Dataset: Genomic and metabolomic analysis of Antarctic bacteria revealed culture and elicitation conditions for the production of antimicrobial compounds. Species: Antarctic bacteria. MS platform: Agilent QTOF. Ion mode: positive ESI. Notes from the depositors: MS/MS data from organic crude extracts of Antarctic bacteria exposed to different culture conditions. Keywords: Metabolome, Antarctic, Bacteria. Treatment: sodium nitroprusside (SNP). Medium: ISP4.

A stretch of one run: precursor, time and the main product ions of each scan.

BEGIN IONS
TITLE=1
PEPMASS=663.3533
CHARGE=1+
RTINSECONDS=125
109.067 34
125.065 38
131.089 23
135.116 42
183.156 20
223.063 26
278.081 22
343.122 76
343.149 28
344.124 38
345.121 58
346.121 19
351.184 22
439.196 26
501.295 35
502.293 32
503.300 21
663.360 100
END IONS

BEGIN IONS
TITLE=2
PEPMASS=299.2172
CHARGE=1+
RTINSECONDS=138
69.029 18
113.055 13
169.082 45
175.971 6
225.120 24
284.165 29
299.219 100
END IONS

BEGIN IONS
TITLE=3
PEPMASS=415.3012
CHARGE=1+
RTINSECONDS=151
248.990 15
415.303 100
END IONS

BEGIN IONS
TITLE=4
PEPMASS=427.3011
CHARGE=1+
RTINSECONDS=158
209.115 1
427.304 100
END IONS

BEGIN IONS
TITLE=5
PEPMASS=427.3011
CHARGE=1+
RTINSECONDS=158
57.069 100
123.091 56
167.073 8
171.079 39
201.135 24
252.135 33
307.195 67
385.355 39
399.202 10
END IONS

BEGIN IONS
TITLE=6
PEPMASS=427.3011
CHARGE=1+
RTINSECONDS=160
89.057 2
99.044 8
107.082 3
147.063 3
183.105 3
261.218 5
366.186 2
427.301 100
END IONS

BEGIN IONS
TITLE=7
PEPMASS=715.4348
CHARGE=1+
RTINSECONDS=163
78.932 1
131.074 1
175.125 4
273.313 3
323.146 1
327.193 2
355.278 2
409.913 2
503.308 3
531.316 1
563.499 7
564.500 3
575.497 6
667.357 1
672.237 1
685.447 1
699.731 1
715.437 100
END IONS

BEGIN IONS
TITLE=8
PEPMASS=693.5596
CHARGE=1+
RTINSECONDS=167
437.324 1
648.348 1
676.400 1
693.567 100
END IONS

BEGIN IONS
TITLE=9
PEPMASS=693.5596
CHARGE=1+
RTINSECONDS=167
83.045 1
111.045 2
120.057 1
446.182 1
527.304 1
536.216 1
549.363 1
559.475 1
593.288 1
613.447 1
621.617 1
648.356 1
648.711 1
693.564 100
END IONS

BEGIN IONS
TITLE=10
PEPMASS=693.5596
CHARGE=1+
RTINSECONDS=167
81.068 2
105.067 3
106.073 2
129.059 2
217.159 2
309.270 2
317.160 1
326.304 2
354.235 1
377.331 2
476.328 2
508.396 2
531.320 2
621.858 1
637.328 1
640.348 2
657.550 2
693.563 100
END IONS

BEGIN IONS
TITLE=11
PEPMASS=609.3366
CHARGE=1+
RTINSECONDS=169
86.099 4
89.058 5
117.088 3
125.102 5
185.124 3
215.221 5
281.291 10
299.307 3
327.337 3
365.168 4
399.168 4
457.267 5
565.569 22
566.562 18
567.563 4
591.337 9
592.322 4
609.342 100
END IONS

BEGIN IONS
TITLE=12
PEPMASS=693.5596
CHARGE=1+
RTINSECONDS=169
242.287 1
565.429 1
691.127 1
693.567 100
END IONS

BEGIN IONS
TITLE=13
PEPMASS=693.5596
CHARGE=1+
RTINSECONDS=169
102.098 1
117.097 1
130.157 1
191.147 1
242.282 2
251.159 1
276.847 1
309.101 1
418.322 1
420.126 1
447.301 1
455.133 1
575.413 1
653.368 1
693.566 100
END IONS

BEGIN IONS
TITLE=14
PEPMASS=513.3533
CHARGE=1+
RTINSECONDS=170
86.093 2
348.338 1
513.358 100
END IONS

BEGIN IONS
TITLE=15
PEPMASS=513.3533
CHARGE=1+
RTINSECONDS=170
101.948 1
154.041 3
279.236 1
455.327 3
513.354 100
END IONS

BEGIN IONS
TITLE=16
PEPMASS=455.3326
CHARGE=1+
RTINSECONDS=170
119.048 1
455.336 100
END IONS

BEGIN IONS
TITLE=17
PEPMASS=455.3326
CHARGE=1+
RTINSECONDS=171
272.137 1
455.336 100
END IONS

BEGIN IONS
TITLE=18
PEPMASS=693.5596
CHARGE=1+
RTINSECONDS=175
204.084 2
242.284 1
347.243 1
356.756 2
436.333 1
525.358 1
665.550 1
679.575 1
690.388 1
693.565 100
END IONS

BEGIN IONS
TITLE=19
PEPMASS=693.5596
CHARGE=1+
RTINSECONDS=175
59.050 1
189.106 1
242.287 2
252.084 1
309.275 1
317.200 2
363.268 1
367.116 2
427.265 2
680.404 2
691.906 1
693.561 100
END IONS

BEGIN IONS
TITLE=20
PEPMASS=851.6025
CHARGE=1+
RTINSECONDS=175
259.169 4
550.996 1
561.218 1
763.505 1
844.651 1
847.769 1
851.607 100
END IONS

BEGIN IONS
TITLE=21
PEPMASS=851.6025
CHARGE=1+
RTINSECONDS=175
101.077 2
173.157 1
442.343 3
579.559 2
631.353 2
691.559 1
748.550 2
819.435 2
834.460 1
837.473 1
847.216 1
851.606 100
END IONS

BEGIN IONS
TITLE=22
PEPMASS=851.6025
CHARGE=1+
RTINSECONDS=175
59.049 8
164.106 4
219.100 2
285.249 2
290.117 2
292.068 3
333.117 2
469.268 4
497.270 6
552.518 3
591.373 2
635.212 2
637.319 4
822.765 2
847.749 1
849.593 2
850.077 2
851.606 100
END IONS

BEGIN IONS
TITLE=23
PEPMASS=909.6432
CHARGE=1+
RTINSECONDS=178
376.308 1
404.262 1
909.653 100
END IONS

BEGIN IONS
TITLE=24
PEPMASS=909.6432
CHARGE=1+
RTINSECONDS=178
242.276 1
311.228 1
600.397 1
892.649 1
904.443 1
909.650 100
END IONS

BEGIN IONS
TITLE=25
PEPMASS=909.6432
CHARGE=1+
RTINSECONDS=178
477.303 1
775.551 1
857.535 1
909.650 100
END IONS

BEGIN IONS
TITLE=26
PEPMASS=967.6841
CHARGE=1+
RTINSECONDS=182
966.613 1
967.613 1
967.692 100
968.137 1
END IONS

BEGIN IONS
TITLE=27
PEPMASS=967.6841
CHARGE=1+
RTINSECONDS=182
126.059 1
164.103 1
379.259 1
510.369 1
962.635 1
967.693 100
END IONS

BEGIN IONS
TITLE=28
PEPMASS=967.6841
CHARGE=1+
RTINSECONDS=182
71.084 1
86.101 1
162.895 1
253.173 1
477.272 1
537.266 1
543.280 1
544.296 1
558.448 1
616.382 1
620.362 1
708.340 1
791.444 1
919.446 1
967.691 100
END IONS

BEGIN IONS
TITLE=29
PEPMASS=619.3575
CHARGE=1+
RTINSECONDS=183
265.180 1
615.546 1
619.361 100
END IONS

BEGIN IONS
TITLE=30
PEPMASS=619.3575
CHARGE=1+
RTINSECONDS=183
69.068 3
81.069 2
105.070 7
215.104 4
229.088 1
249.109 2
391.158 1
400.440 1
499.307 2
526.731 1
531.368 1
531.448 1
619.363 100
END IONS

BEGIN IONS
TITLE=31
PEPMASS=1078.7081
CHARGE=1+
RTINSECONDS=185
231.194 2
536.449 1
818.540 2
838.482 1
996.687 2
1072.761 1
1078.711 100
END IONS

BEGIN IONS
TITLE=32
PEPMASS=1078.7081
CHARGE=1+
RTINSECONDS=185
71.084 2
117.097 1
320.194 2
327.756 1
378.200 1
420.264 2
534.297 1
559.318 4
592.357 1
655.329 1
878.632 2
931.629 1
1065.897 1
1066.926 1
1073.305 1
1074.075 1
1078.716 100
END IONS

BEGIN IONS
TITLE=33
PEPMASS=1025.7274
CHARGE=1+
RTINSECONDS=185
116.070 1
531.558 1
924.971 1
1025.728 100
END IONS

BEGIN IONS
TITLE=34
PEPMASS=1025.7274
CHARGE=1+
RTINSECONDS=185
59.064 3
111.117 1
1019.022 1
1020.270 1
1025.733 100
END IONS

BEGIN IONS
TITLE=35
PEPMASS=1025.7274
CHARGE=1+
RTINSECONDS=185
175.156 2
349.249 1
623.546 2
643.410 1
737.502 1
866.610 1
913.690 1
1021.209 1
1025.730 100
END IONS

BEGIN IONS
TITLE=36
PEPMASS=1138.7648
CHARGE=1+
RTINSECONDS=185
195.073 5
378.200 1
416.224 6
628.345 1
694.411 4
833.458 4
1138.769 100
END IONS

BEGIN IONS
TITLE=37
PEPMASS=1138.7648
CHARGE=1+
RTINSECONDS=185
117.089 2
158.119 2
473.855 1
603.364 2
661.373 3
697.375 1
1004.956 1
1102.764 1
1135.017 1
1138.768 100
END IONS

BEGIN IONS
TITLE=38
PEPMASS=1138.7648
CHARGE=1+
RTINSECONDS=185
163.072 4
178.078 2
178.115 1
201.118 3
383.234 3
458.232 4
505.404 4
515.271 4
728.384 3
743.478 2
1084.719 3
1109.751 5
1120.727 5
1120.765 2
1131.833 4
1132.594 1
1138.767 100
END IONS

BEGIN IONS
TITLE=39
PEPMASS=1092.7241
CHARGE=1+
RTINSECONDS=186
1091.673 1
1092.735 100
1093.076 1
END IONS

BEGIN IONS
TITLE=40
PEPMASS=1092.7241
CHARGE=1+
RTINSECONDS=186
534.290 1
745.516 1
946.648 1
1077.083 1
1092.738 100
END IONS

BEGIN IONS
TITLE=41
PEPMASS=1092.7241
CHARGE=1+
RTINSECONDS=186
249.121 1
332.192 1
612.341 1
699.546 1
838.456 1
945.654 1
1048.706 1
1092.735 100
END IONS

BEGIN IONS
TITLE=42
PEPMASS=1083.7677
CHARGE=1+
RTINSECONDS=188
643.369 3
644.392 1
661.386 6
662.387 2
675.398 1
724.563 2
952.077 1
1069.999 2
1081.237 1
1083.771 100
END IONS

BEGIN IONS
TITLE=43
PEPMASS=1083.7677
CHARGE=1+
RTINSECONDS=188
83.082 1
548.296 1
562.317 1
606.365 1
643.365 2
661.393 31
661.471 2
662.393 9
663.405 3
675.403 2
724.545 2
1066.742 1
1081.669 1
1083.775 100
END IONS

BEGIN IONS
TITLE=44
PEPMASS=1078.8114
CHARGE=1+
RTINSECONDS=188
59.052 5
87.046 3
115.112 3
173.154 13
231.189 4
277.870 4
290.155 8
507.265 1
567.857 1
931.618 2
945.963 2
1061.789 2
1062.789 2
1071.662 1
1078.816 100
END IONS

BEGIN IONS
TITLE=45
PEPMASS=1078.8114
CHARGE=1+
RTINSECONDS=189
59.051 50
87.049 5
101.097 8
115.112 19
117.088 10
173.153 65
174.154 11
175.129 14
231.197 28
233.175 4
274.207 10
291.214 9
347.277 13
349.256 4
568.961 4
578.572 4
1048.169 4
1078.812 100
END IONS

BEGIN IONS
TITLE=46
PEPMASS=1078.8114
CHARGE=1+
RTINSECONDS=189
57.072 7
59.050 100
60.053 5
87.045 4
97.101 5
99.081 4
101.095 6
115.112 46
117.091 6
157.126 3
173.153 28
174.159 7
175.157 3
231.193 5
669.365 4
905.994 6
END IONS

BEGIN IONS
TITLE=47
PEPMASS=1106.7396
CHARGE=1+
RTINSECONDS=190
233.968 1
346.170 1
1106.750 100
END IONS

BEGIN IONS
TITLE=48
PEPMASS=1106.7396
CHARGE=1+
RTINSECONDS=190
1105.677 1
1106.753 100
END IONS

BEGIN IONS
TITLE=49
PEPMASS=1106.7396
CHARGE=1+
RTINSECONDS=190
691.398 1
732.591 1
913.690 1
959.662 1
1063.744 1
1106.749 100
END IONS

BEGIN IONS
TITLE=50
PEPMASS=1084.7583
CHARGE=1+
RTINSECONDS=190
592.388 3
643.374 13
644.377 6
661.393 85
662.396 36
663.397 9
1066.757 3
1067.746 4
1084.768 100
END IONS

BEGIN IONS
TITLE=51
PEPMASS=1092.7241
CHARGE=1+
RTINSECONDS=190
633.363 4
846.593 1
1089.523 1
1092.726 100
END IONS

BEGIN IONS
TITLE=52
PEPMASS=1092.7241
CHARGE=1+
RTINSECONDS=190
132.109 4
328.365 3
814.547 2
911.600 1
1087.785 1
1092.726 100
END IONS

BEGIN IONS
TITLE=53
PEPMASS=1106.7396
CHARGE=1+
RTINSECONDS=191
601.480 1
745.552 1
959.674 1
1044.737 1
1100.823 1
1104.694 1
1106.748 100
END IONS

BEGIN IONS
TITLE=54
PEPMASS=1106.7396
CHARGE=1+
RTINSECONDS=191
275.259 1
320.192 1
355.205 1
355.228 1
394.209 1
479.283 1
501.260 1
557.458 1
643.391 1
661.373 2
699.531 1
764.526 1
801.564 1
836.292 1
846.582 1
914.695 1
1101.594 1
1106.749 100
END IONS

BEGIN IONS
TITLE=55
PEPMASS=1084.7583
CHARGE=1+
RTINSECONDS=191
86.096 1
227.173 2
266.145 2
324.196 1
340.422 1
447.264 1
517.312 1
629.348 1
643.377 4
644.378 3
647.358 2
649.396 1
661.388 12
662.397 4
898.550 2
920.691 2
1067.768 1
1084.761 100
END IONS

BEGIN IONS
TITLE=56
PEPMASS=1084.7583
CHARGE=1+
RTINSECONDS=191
86.095 5
296.188 4
302.184 4
592.383 6
606.483 6
625.364 4
626.350 5
643.365 12
643.394 8
644.388 9
647.368 8
649.379 4
661.392 100
662.395 37
663.409 12
723.544 6
1067.761 11
1084.761 88
END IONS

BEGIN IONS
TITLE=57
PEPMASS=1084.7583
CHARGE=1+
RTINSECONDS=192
86.096 46
201.125 32
265.153 15
326.935 18
409.271 16
479.283 17
493.398 16
545.318 14
592.373 26
606.487 24
616.362 16
625.370 22
629.357 16
643.378 100
644.384 45
661.384 90
662.401 34
663.385 16
END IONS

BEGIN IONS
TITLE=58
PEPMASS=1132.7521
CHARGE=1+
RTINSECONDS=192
516.771 1
826.590 1
939.668 1
1132.764 100
END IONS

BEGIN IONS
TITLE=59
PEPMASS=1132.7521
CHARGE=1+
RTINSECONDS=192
647.371 1
839.467 1
872.606 1
1019.655 1
1114.788 1
1132.763 100
END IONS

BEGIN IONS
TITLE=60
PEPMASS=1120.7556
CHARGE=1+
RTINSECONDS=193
462.750 1
578.300 1
798.592 1
1120.765 100
END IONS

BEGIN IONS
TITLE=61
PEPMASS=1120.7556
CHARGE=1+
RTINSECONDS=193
402.203 1
1120.766 100
END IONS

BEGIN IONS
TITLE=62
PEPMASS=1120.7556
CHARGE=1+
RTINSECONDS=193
332.185 1
362.193 1
814.579 1
1102.742 1
1120.765 100
END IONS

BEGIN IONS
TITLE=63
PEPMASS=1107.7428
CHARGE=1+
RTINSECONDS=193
232.009 4
259.169 2
646.000 1
647.366 5
661.380 2
687.403 2
847.590 2
913.652 2
960.664 1
962.047 1
984.799 1
1107.747 100
END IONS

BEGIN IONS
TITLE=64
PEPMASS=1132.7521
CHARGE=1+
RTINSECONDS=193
175.139 3
692.390 3
854.600 2
1125.300 2
1126.035 2
1132.759 100
END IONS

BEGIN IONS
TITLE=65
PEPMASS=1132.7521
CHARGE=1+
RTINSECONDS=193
59.048 2
86.094 6
175.129 3
331.000 2
348.830 1
647.487 3
824.584 2
826.899 1
1125.766 1
1128.670 2
1129.682 2
1132.754 100
END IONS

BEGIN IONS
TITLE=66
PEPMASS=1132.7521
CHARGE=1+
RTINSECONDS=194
59.051 6
59.061 4
86.094 8
159.137 5
431.264 2
437.048 4
438.292 2
459.240 2
535.294 4
553.196 2
614.354 2
631.370 5
691.421 3
939.687 6
985.671 8
1051.519 2
1126.859 2
1132.757 100
END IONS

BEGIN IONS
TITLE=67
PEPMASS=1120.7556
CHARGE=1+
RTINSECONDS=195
447.220 1
647.380 1
668.907 1
928.659 1
973.720 1
1120.766 100
END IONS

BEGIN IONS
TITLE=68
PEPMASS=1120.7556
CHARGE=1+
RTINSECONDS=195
376.205 1
429.252 1
477.264 1
493.343 1
532.356 1
548.287 1
647.380 1
661.380 1
675.387 1
874.622 1
883.662 1
972.684 1
1045.529 1
1117.824 1
1120.763 100
END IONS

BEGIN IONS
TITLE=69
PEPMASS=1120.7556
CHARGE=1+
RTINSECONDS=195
304.194 1
363.235 1
402.191 1
601.379 1
603.368 1
614.474 1
625.373 1
626.347 1
659.399 1
810.572 1
814.606 1
930.659 2
973.673 1
1032.723 1
1076.753 1
1113.551 1
1116.276 1
1120.766 100
END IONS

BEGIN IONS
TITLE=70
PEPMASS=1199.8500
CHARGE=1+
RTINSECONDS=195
1193.514 1
1193.849 1
1199.859 100
END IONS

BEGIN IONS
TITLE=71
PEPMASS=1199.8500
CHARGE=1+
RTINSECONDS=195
163.044 1
355.069 3
1163.580 1
1199.855 100
END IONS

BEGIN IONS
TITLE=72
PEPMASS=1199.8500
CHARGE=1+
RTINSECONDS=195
115.107 4
1121.445 1
1193.602 1
1193.813 2
1196.274 1
1199.857 100
END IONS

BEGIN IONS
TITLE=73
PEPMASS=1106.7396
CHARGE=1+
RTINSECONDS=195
168.067 1
177.097 1
350.226 1
655.764 1
810.555 1
827.605 1
939.615 1
1103.994 1
1106.745 100
END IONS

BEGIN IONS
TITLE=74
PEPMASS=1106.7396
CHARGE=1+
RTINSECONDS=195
375.194 1
409.198 1
477.250 1
614.365 1
661.381 1
800.587 1
1053.885 1
1062.740 1
1091.861 1
1099.885 1
1100.211 1
1104.569 1
1106.747 100
END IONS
